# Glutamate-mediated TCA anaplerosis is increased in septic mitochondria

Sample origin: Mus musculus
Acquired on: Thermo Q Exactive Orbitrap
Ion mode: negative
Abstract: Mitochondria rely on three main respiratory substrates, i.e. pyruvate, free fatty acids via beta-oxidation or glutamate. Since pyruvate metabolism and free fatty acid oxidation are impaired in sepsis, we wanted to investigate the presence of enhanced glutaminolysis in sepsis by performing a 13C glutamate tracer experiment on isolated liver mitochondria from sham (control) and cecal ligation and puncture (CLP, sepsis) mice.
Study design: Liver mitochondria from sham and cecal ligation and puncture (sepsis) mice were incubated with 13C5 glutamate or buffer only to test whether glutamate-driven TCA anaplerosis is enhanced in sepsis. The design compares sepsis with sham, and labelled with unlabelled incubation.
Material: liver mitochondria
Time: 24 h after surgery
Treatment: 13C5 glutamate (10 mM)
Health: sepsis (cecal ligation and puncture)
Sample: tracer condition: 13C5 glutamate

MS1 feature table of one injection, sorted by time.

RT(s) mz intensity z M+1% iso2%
1500 246.127 3.7e5 - - -
1501 292.154 1.4e6 1 20 -
1501 282.172 8.3e5 1 17 -
1501 200.130 6.3e5 - - -
1501 154.088 5.4e5 - - -
1501 211.159 2.7e5 - - -
1501 87.045 4.9e6 - - -
1501 269.089 1.0e6 - - -
1501 209.068 8.1e5 1 23 -
1501 209.266 2.4e5 - - -
1501 211.040 2.4e5 - - -
1502 210.145 2.4e6 - - -
1502 199.135 1.6e6 - - -
1502 210.159 4.2e5 - - -
1503 124.041 8.5e5 - - -
1503 244.156 5.4e5 - - -
1507 139.077 1.9e6 - - -
1507 87.045 5.1e6 - - -
1507 103.040 3.0e6 - - -
1507 110.976 2.8e6 - - -
1508 366.264 3.2e5 - - -
1509 236.097 1.2e6 - - -
1512 347.235 1.3e6 1 22 -
1514 87.045 4.9e6 - - -
1515 312.183 4.5e5 1 21 -
1516 242.110 2.6e5 - - -
1516 142.124 1.1e6 1 9 -
1517 353.282 9.5e5 1 22 -
1517 210.146 3.1e5 - - -
1518 160.106 1.1e6 - - -
1518 200.166 7.5e5 1 11 -
1519 121.030 7.4e5 - - -
1522 324.180 3.8e5 1 19 -
1522 227.130 4.2e5 1 16 -
1522 264.159 3.2e5 1 20 -
1523 185.044 7.5e5 - - -
1523 343.261 5.9e5 1 19 -
1523 361.203 3.4e5 1 25 -
1524 229.145 2.8e6 1 12 -
1524 241.106 2.4e6 - - -
1524 296.188 3.4e5 - - -
1524 237.162 2.5e5 - - -
1525 311.149 2.7e5 - - -
1525 283.240 2.6e5 1 23 -
1525 325.175 2.3e5 - - -
1526 243.172 2.4e6 1 13 -
1526 134.007 4.5e6 1 9 5
1526 387.027 7.5e5 - - -
1526 227.091 3.4e5 - - -
1527 311.199 4.0e6 1 18 -
1528 165.979 1.0e6 1 8 8
1528 150.002 1.0e6 1 8 -
1528 252.017 5.2e5 1 12 -
1528 138.093 3.5e5 - - -
1528 373.272 3.3e5 1 24 -
1528 334.020 2.8e5 - - -
1529 298.203 3.0e6 1 18 -
1529 268.193 6.3e5 - - -
1530 103.040 3.5e6 - - -
1530 140.108 6.5e5 - - -
1530 101.025 5.1e5 - - -
1530 215.129 3.2e5 - - -
1530 305.024 1.5e6 - - -
1530 142.020 9.8e5 - - -
1530 323.110 4.8e5 - - -
1530 293.138 2.6e5 - - -
1531 210.145 3.0e5 - - -
1532 236.097 3.1e6 1 10 5
1532 231.161 1.3e6 1 15 -
1532 173.119 9.3e5 - - -
1533 280.193 6.3e5 1 19 -
1533 233.117 5.6e5 - - -
1533 213.150 3.3e5 - - -
1533 210.146 2.7e5 - - -
1534 110.976 3.3e6 - - -
1534 210.146 2.4e5 - - -
1536 347.235 1.7e6 1 21 -
1536 310.164 3.8e5 - - -
1536 158.119 1.2e6 1 10 -
1537 239.141 6.1e5 1 13 -
1537 309.180 2.8e5 1 18 -
1538 209.096 3.2e5 - - -
1538 87.045 4.9e6 - - -
1538 227.177 3.0e6 1 13 -
1539 340.250 3.0e6 1 20 -
1539 209.155 2.4e5 - - -
1540 253.145 4.7e5 1 19 -
1541 256.156 4.2e5 1 14 -
1541 305.099 2.6e5 - - -
1542 141.092 3.6e6 1 9 -
1542 330.230 3.7e5 1 17 -
1542 223.096 1.3e6 1 11 -
1542 283.240 6.3e5 1 18 -
1542 415.319 2.9e5 1 24 -
1543 87.045 5.0e6 - - -
1543 183.140 5.8e5 - - -
1543 244.156 3.4e5 - - -
1545 239.177 2.0e6 1 14 -
1545 367.298 9.8e5 1 19 -
1545 166.088 2.9e5 - - -
1545 268.229 2.9e5 1 20 -
1545 165.129 2.7e5 - - -
1546 299.271 4.1e5 - - -
1548 287.144 8.9e5 1 15 -
1548 284.188 5.6e5 1 17 -
1549 228.161 3.9e6 1 13 -
1549 310.164 4.4e5 1 16 -
1549 212.166 4.0e5 1 14 -
1550 87.045 5.1e6 - - -
1550 185.119 3.3e5 - - -
1551 110.976 3.4e6 - - -
1551 98.061 9.3e5 - - -
1552 380.207 4.6e5 1 22 -
1553 143.108 4.4e6 1 9 -
1553 225.112 9.3e5 1 10 -
1554 304.066 4.4e5 1 18 -
1554 277.145 3.8e5 1 20 -
1555 193.091 8.1e5 1 8 -
1556 172.098 4.8e5 - - -
1556 281.224 4.6e5 - - -
1556 312.183 3.0e5 1 21 -
1556 252.198 2.4e5 - - -
1556 293.188 7.7e5 1 19 -
1558 296.188 7.1e5 - - -
1559 404.257 3.3e5 1 26 -
1560 305.083 3.2e5 1 21 -
1560 110.976 3.5e6 - - -
1560 170.119 1.6e6 1 9 -
1560 371.256 2.6e5 1 22 -
1562 322.164 2.3e6 1 18 -
1562 404.168 6.6e5 1 22 -
1563 253.145 1.2e6 1 14 -
1563 314.198 5.2e5 1 17 -
1563 188.112 3.4e5 - - -
1563 236.079 2.7e5 - - -
1563 209.155 1.5e6 1 13 -
1564 127.002 1.1e6 - - -
1566 427.356 3.1e5 1 25 -
1566 279.161 3.0e5 - - -
1566 257.188 2.6e5 - - -
1566 209.086 2.5e5 - - -
1566 110.976 3.3e6 - - -
1566 367.334 2.3e5 - - -
1567 321.129 1.9e6 1 18 5
1568 512.271 3.8e5 1 28 -
1569 327.219 3.6e5 - - -
1569 342.302 3.6e5 1 25 -
1570 294.185 3.7e5 1 13 -
1571 286.203 1.4e6 - - -
1571 318.229 8.0e5 1 17 -
1571 359.256 2.3e5 - - -
1572 226.182 3.6e6 1 15 -
1572 283.240 8.2e5 1 18 -
1572 339.230 3.7e5 1 21 -
1573 343.261 1.7e6 1 19 -
1573 296.188 5.0e5 - - -
1573 287.207 2.3e5 - - -
1573 298.276 2.9e5 1 21 -
1573 329.234 2.9e5 1 19 -
1574 286.167 2.4e5 - - -
1574 187.134 5.4e5 1 11 -
1575 230.177 3.1e6 1 13 -
1575 208.135 5.2e5 1 15 -
1575 252.074 4.2e5 - - -
1576 298.203 4.2e6 1 17 -
1576 145.087 2.6e6 1 8 -
1576 380.207 7.2e5 1 17 -
1577 87.045 4.3e6 - - -
1578 227.130 4.0e6 1 14 -
1578 213.150 6.2e5 1 14 -
1579 183.139 1.2e6 1 14 -
1579 281.144 2.6e5 - - -
1579 102.056 2.3e5 - - -
1580 241.050 6.9e5 1 9 8
1580 363.230 2.2e5 - - -
1580 300.238 3.5e5 - - -
1580 315.182 3.3e5 - - -
1582 143.108 2.4e6 1 9 -
1582 225.112 4.6e5 1 11 -
1584 282.208 9.9e5 1 17 -
1585 371.256 4.9e5 1 22 -
1585 342.229 2.6e5 1 23 -
1585 251.214 2.4e5 - - -
1586 223.135 4.5e5 1 16 -
1587 279.209 1.7e6 1 15 -
1587 223.182 8.5e5 1 12 -
1587 297.048 6.1e5 - - -
1587 192.140 3.6e5 - - -
1587 215.166 3.4e5 1 17 -
1587 195.140 3.3e5 1 15 -
1587 337.287 2.7e5 1 26 -
1587 186.150 2.6e5 - - -
1587 242.177 1.6e6 1 14 -
1588 445.188 6.1e5 1 31 -
1588 243.172 2.8e5 - - -
1590 281.224 3.1e6 1 17 -
1591 110.976 4.0e6 - - -
1591 224.029 6.9e5 - - -
1591 301.112 2.4e5 - - -
1591 222.187 2.3e5 - - -
1591 223.029 4.0e6 1 5 -
1591 239.060 3.0e6 - - -
1591 240.060 4.5e5 - - -
1591 241.057 3.1e5 - - -
1591 252.198 2.2e5 - - -
1593 265.182 2.2e5 - - -
1593 228.161 2.4e6 1 13 -
1593 296.188 9.2e5 1 17 -
1593 128.108 4.6e5 - - -
1593 225.026 3.8e5 - - -
1594 334.251 7.7e5 - - -
1594 310.203 6.2e5 1 19 -
1594 87.045 4.6e6 - - -
1595 415.319 2.7e5 1 23 -
1595 167.145 2.3e5 - - -
1598 87.045 4.9e6 - - -
1598 342.266 8.4e5 1 19 -
1598 229.145 2.6e5 - - -
1599 243.161 2.1e6 1 13 -
1599 265.143 5.0e5 1 15 -
1599 145.087 4.6e6 - - -
1599 383.293 2.4e5 1 27 -
1601 380.207 2.5e6 1 19 -
1601 187.134 1.1e6 1 10 -
1601 462.210 6.4e5 1 26 -
1601 314.198 4.9e5 1 17 -
1601 270.245 3.6e5 1 21 -
1602 295.204 5.7e5 1 20 -
1602 467.276 4.5e5 - - -
1606 185.119 2.3e5 - - -
1606 87.045 4.6e6 - - -
1606 110.976 3.7e6 - - -
1606 207.140 7.0e5 1 13 -
1606 227.166 3.2e5 - - -
1607 277.182 2.7e5 - - -
1608 303.006 2.4e5 - - -
1608 140.108 4.1e6 1 9 -
1608 326.234 3.1e6 1 19 -
1608 309.219 6.4e5 1 19 -
1608 246.982 2.9e5 - - -
1609 87.045 5.1e6 - - -
1609 299.235 4.0e6 1 16 -
1609 211.135 3.8e6 1 13 -
1609 266.213 3.3e6 1 18 -
1609 223.021 2.6e6 - - -
1609 383.256 1.2e6 1 21 -
1609 280.193 1.1e6 1 15 10
1609 167.144 7.3e5 1 12 -
1609 263.013 6.3e5 - - -
1609 381.238 4.9e5 - - -
1609 302.190 4.3e5 1 17 30
1609 154.064 2.6e5 - - -
1610 194.156 2.7e6 1 12 -
1610 401.340 1.1e6 1 24 -
1610 225.162 7.7e5 1 11 -
1610 272.188 4.5e5 - - -
1610 547.329 8.8e5 1 39 9
1610 345.016 6.2e5 - - -
1610 318.185 3.9e5 - - -
1610 343.233 2.7e5 - - -
1612 239.068 8.9e5 1 13 -
1613 198.187 3.7e6 1 13 -
1613 142.124 1.4e6 1 10 -
1613 113.022 9.4e5 - - -
1613 318.981 3.9e5 - - -
1613 324.180 2.6e5 - - -
1613 367.261 3.8e5 1 18 -
1613 312.183 3.2e5 - - -
1613 406.184 2.9e5 1 21 -
1614 339.302 1.9e6 1 22 -
1614 375.280 2.9e5 - - -
1614 181.010 4.1e5 - - -
1614 296.188 3.9e5 - - -
1614 223.083 2.3e5 - - -
1615 256.193 8.7e5 1 17 -
1615 353.245 8.0e5 1 21 -
1615 251.166 3.6e5 - - -
1615 345.277 2.6e5 - - -
1616 221.155 3.7e6 1 14 -
1616 375.180 2.1e6 1 18 -
1616 220.147 1.7e6 1 15 -
1616 457.183 3.8e5 1 22 -
1617 312.292 1.4e6 1 21 -
1618 191.108 3.9e5 1 13 -
1618 353.282 2.5e5 - - -
1618 310.203 2.2e5 - - -
1618 155.108 3.8e5 - - -
1618 299.187 2.5e5 - - -
1618 167.108 2.5e5 - - -
1619 87.045 4.6e6 - - -
1619 254.177 3.1e5 - - -
1619 264.198 2.8e5 - - -
1619 367.298 2.2e5 - - -
1620 374.246 7.1e5 1 19 -
1620 169.049 7.9e5 - - -
1620 227.130 3.1e5 - - -
1620 395.329 2.8e5 1 23 -
1621 155.072 2.4e5 - - -
1621 434.268 2.3e5 1 22 -
1621 110.976 3.5e6 - - -
1621 309.172 4.9e5 1 22 -
1621 318.185 4.6e5 1 13 -
1622 342.229 2.9e6 1 20 -
1622 266.177 9.3e5 1 16 -
1624 343.261 2.4e6 - - -
1624 283.240 1.1e6 1 17 -
1624 319.217 4.3e5 1 15 36
1625 195.140 1.8e6 1 13 -
1625 157.107 4.6e5 - - -
1626 239.130 2.2e6 1 15 -
1626 344.264 4.4e5 - - -
1626 328.214 2.8e5 1 22 -
1628 411.288 2.3e5 1 24 -
1629 320.201 1.7e6 1 15 30
1629 284.224 7.6e5 1 18 -
1629 241.145 3.1e5 - - -
1630 199.146 3.6e6 1 11 -
1630 269.188 1.2e6 1 15 -
1630 183.139 6.1e5 - - -
1630 100.077 4.6e5 - - -
1630 330.230 3.3e5 1 19 -
1630 444.334 2.5e5 1 34 -
1631 309.180 8.8e5 1 12 -
1631 227.177 8.8e5 1 13 -
1631 181.171 3.6e5 - - -
1631 512.409 2.9e5 1 26 -
1631 391.184 2.5e5 - - -
1631 348.266 5.1e6 1 21 2
1631 183.187 9.5e5 1 11 -
1632 339.302 2.8e6 - - -
1632 399.324 1.8e6 1 23 -
1632 384.244 2.2e5 - - -
1633 375.280 3.0e5 - - -
1634 298.164 6.4e5 1 14 -
1634 340.306 6.2e5 1 13 -
1634 216.161 6.0e5 1 10 -
1634 380.168 2.7e5 - - -
1635 353.245 2.2e6 1 17 -
1635 280.193 1.8e6 1 15 -
1635 299.235 1.5e6 1 19 -
1636 402.343 3.2e5 - - -
1636 377.295 2.2e5 - - -
1636 237.150 1.6e6 1 15 -
1637 276.161 1.2e6 1 17 -
1638 401.340 1.4e6 - - -
1638 367.261 3.7e5 1 20 -
1639 266.213 1.9e6 1 18 -
1639 140.108 2.3e6 1 8 -
1639 326.234 1.7e6 1 21 -
1639 194.156 1.1e6 1 13 -
1639 212.166 5.9e5 1 16 -
1640 309.172 5.2e5 1 22 -
1641 239.127 3.6e5 - - -
1641 157.124 2.2e6 1 10 -
1641 300.219 2.3e5 - - -
1642 227.166 2.4e6 1 14 -
1642 281.224 1.4e6 1 18 -
1643 341.245 6.1e5 1 20 9
1645 306.208 3.6e5 - - -
1645 87.045 4.7e6 - - -
1645 256.193 1.7e6 1 14 -
1648 265.229 4.3e6 1 17 1
1648 110.976 3.8e6 - - -
1648 213.150 7.2e5 1 15 -
1648 312.292 5.3e5 1 21 -
1649 362.246 5.3e5 1 24 -
1649 270.208 3.2e5 1 15 -
1650 499.308 8.6e5 1 32 -
1651 210.151 4.6e6 - - -
1651 295.240 1.1e6 1 18 -
1651 290.198 4.3e5 1 16 -
1651 419.293 3.6e5 1 28 -
1653 257.177 6.8e5 1 18 -
1655 275.187 3.1e6 1 16 -
1655 125.097 1.7e6 - - -
1655 300.219 3.4e5 1 16 -
1655 321.256 3.2e5 1 23 -
1656 243.161 1.2e6 1 13 -
1656 205.124 5.3e5 1 13 -
1657 142.124 5.4e5 - - -
1657 87.045 4.6e6 - - -
1657 201.150 3.5e5 - - -
1658 395.329 6.6e5 1 30 -
1658 350.196 2.8e5 - - -
1658 367.247 2.2e5 - - -
1659 268.193 1.2e6 1 17 -
1659 467.303 2.3e5 1 30 -
1659 128.108 3.9e5 - - -
1659 757.509 3.2e5 1 54 -
1660 735.527 7.7e5 1 46 12
1660 249.150 6.8e5 1 19 -
1660 297.219 4.4e5 1 17 -
1660 407.199 3.5e5 - - -
1661 449.265 4.0e6 1 21 3
1661 531.268 7.4e5 1 28 -
1661 219.124 4.2e5 - - -
1661 368.259 3.4e5 - - -
1661 295.204 7.2e5 1 22 -
1661 245.188 3.2e5 - - -
1661 272.188 2.9e5 - - -
